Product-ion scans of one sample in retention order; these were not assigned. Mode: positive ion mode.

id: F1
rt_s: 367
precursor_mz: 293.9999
productMz: [251.973,252.981,271.166,153.928,207.987,272.046,115.957,200.199,231.951,272.026,127.073,247.960,245.968,270.992,268.986,208.974,235.044,256.156,159.189,196.917]
rel_int: [100,92,28,27,25,25,22,22,20,19,18,18,17,16,12,10,10,8,8,7]

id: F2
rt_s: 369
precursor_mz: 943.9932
productMz: [943.990,699.321,289.004,314.896,318.003,481.340,693.000,229.000,589.095,677.029,908.059,281.131,785.158,813.027,814.774,883.016,882.669,782.437,922.013,393.319]
rel_int: [100,16,13,11,10,9,8,8,8,7,6,6,6,6,5,5,4,4,4,3]

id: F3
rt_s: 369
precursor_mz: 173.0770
productMz: [149.942,173.075,131.926,167.952,97.966,162.817]
rel_int: [100,43,21,13,11,5]

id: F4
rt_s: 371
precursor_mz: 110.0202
productMz: [98.512,87.010,97.514,108.518,105.522,100.945,97.689,83.934]
rel_int: [100,35,34,31,24,11,9,7]

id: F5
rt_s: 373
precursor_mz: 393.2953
productMz: [393.294,149.023,123.119,368.973,249.065,260.965,209.083,391.199,328.153,215.026,291.131,372.874,322.883,337.107,352.868,269.077]
rel_int: [100,16,12,11,10,10,9,8,8,7,7,6,6,5,3,3]

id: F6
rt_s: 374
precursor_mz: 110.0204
productMz: [99.014,98.012,87.004,77.999]
rel_int: [100,47,40,38]

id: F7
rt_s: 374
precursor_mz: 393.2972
productMz: [393.297,329.181,311.158,324.164,371.865,196.992,229.018,346.188,353.043,123.116,327.154,372.852,391.208,369.079,372.192,346.906,369.868]
rel_int: [100,15,9,9,9,6,6,6,6,6,6,5,5,5,3,2,2]

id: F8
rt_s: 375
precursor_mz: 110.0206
productMz: [98.513,97.513,90.527,87.508,98.638]
rel_int: [100,11,11,9,4]

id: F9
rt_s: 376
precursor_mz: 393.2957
productMz: [393.295,183.032,270.058,391.026,347.195,174.987,149.012,182.986,311.085,307.141,270.084,349.196,327.160,391.275,328.887,225.176,287.111,366.193,283.097,309.142,263.928,298.691]
rel_int: [100,12,12,11,11,9,9,9,8,8,8,8,8,7,7,6,6,4,4,3,3,3]

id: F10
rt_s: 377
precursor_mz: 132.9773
productMz: [121.967,123.965,132.978,86.094,113.964]
rel_int: [100,65,14,12,11]

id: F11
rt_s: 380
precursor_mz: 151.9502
productMz: [107.959,124.953,141.968,131.973,125.965]
rel_int: [100,18,17,13,11]

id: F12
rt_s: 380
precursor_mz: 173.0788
productMz: [173.080,149.941,131.928,148.960,151.940,133.920,150.014,169.927,167.950,170.133]
rel_int: [100,92,58,25,21,21,20,16,10,6]

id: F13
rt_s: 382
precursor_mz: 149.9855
productMz: [105.963,131.993,141.960,107.962,108.912]
rel_int: [100,28,23,11,5]

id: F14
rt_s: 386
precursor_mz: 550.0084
productMz: [151.982,301.162,226.936,337.098,485.984,546.947,220.970,528.692,115.960,527.005,184.948,226.987,431.950,433.959,158.121,365.137,491.350,216.916,436.084,250.907,245.043,340.926,483.012,247.937,339.949,354.178,321.932,328.033,319.014,277.918,334.895,133.969,324.937,337.943,375.212,379.760]
rel_int: [100,34,33,32,31,30,29,28,28,27,26,26,25,24,24,24,24,23,23,22,22,22,22,21,21,21,21,21,20,20,19,19,19,19,19,19]

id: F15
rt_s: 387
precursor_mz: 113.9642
productMz: [113.964,91.999,90.944,103.946]
rel_int: [100,24,18,15]

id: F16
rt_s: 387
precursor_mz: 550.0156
productMz: [115.961,151.978,508.979,247.934,545.978,526.983,184.951,403.972,508.479,133.968,249.981,264.927,232.925,482.994,99.083,436.867,437.079,509.493,307.188,433.958,369.179,416.162,441.982,339.947,234.123,246.913,259.112,401.856,117.957,299.925,342.914,308.989,525.998,248.936,114.916,316.941]
rel_int: [100,96,92,79,69,65,56,54,53,51,50,49,48,48,44,42,41,40,38,38,36,36,36,35,33,33,33,33,33,33,32,31,29,28,26,26]

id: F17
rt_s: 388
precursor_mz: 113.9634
productMz: [113.964,90.944]
rel_int: [100,39]

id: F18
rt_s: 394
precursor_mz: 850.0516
productMz: [808.000,850.059,675.985,808.992,321.962,695.984,319.931,359.944,317.933,543.953,320.910,519.151,368.980,583.966,328.977,245.937,678.980,276.972,391.924,349.029,431.946,267.009,248.909,269.937,219.005,339.930,344.835,805.529,324.920,411.926,504.804,257.947,544.986,655.968,249.021,451.822]
rel_int: [100,18,15,12,10,9,7,7,7,7,6,6,6,5,5,5,4,4,4,4,4,4,4,4,4,4,4,4,3,3,3,3,3,3,3,3]

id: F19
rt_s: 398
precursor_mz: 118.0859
productMz: [118.084,108.010,90.902]
rel_int: [100,17,10]

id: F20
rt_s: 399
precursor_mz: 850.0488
productMz: [808.004,850.048,809.001,675.984,451.956,810.011,360.921,368.987,378.779,290.992,256.971,703.154,248.914,328.971,175.988,300.933,221.011,678.016,826.781,544.976,236.957,543.966,246.918,411.945,564.973,440.000,764.352,790.967,574.020,596.938,655.978,296.974,584.996,591.024,732.249,741.217]
rel_int: [100,59,18,18,11,10,8,8,8,6,6,6,5,5,5,5,5,5,5,4,4,4,4,4,4,4,4,4,4,4,4,3,3,3,3,3]

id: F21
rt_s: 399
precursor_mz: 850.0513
productMz: [808.006,850.046,809.007,543.951,371.100,563.976,359.942,246.926,810.008,551.996,571.015,695.001,675.984,584.973,226.993,236.965,153.088,317.935,339.940,519.417,789.978,272.985,583.995,454.946,655.971,413.230,236.070,281.069,309.968,327.131,210.919,695.983,696.290,473.962,329.092,613.222]
rel_int: [100,49,15,12,10,8,8,7,6,6,6,6,6,5,5,5,5,5,5,5,4,4,4,4,4,4,4,4,4,4,4,4,4,4,3,3]

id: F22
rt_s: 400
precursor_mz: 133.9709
productMz: [123.963,124.546]
rel_int: [100,9]

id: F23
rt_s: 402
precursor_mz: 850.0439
productMz: [808.003,850.048,809.006,675.984,411.959,655.984,435.001,236.957,563.961,175.996,210.921,581.049,240.996,509.159,227.006,437.217,584.007,245.942,353.965,382.028,533.390,432.931,257.955,584.980,250.907,297.943,339.940,451.949,533.209,227.924,743.209,716.009]
rel_int: [100,31,20,17,9,8,7,6,6,5,5,5,5,5,4,4,4,4,4,4,4,4,3,3,3,3,3,3,3,3,3,3]

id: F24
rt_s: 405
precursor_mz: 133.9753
productMz: [123.963,113.058,104.887,110.961]
rel_int: [100,14,13,4]

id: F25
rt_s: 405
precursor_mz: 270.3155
productMz: [270.312,235.208,229.211,233.222,226.108,266.866,248.022,153.095,247.968]
rel_int: [100,18,16,15,14,14,12,10,6]

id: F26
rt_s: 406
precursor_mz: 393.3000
productMz: [393.297,347.193,377.331,346.847,337.093,309.153,167.035,175.031,250.974,335.165,328.164,348.183,315.003,387.812,354.181,272.030,370.964,323.141,149.020,370.195,371.851,197.974]
rel_int: [100,21,11,9,7,7,7,7,6,6,6,6,6,6,5,5,5,4,3,3,3,2]

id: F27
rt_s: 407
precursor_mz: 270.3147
productMz: [270.312,95.012,210.966,251.203,231.220,121.104,99.078,193.921,151.145,139.076,122.962,188.080]
rel_int: [100,27,21,21,17,17,14,13,12,10,9,4]

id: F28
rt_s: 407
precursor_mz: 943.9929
productMz: [943.990,276.059,212.975,161.979,646.097,655.022,482.686,665.099,432.797,493.852,787.512,328.049,796.943,777.010,734.746,919.982,430.288,440.012,399.726]
rel_int: [100,17,15,14,14,14,12,12,11,11,11,8,7,7,6,5,5,5,5]

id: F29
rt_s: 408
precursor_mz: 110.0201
productMz: [90.947,96.015,92.935,100.946,99.012,83.001]
rel_int: [100,53,41,33,22,12]

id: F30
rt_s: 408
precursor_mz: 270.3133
productMz: [211.203,143.108,228.912,266.863,158.157,121.035,225.224,233.239,245.968,250.987,80.944,155.066,152.972,209.184,263.977]
rel_int: [100,97,97,76,74,73,71,71,69,66,61,59,56,53,36]

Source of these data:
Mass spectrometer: maXis
Run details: run type: blank
Title: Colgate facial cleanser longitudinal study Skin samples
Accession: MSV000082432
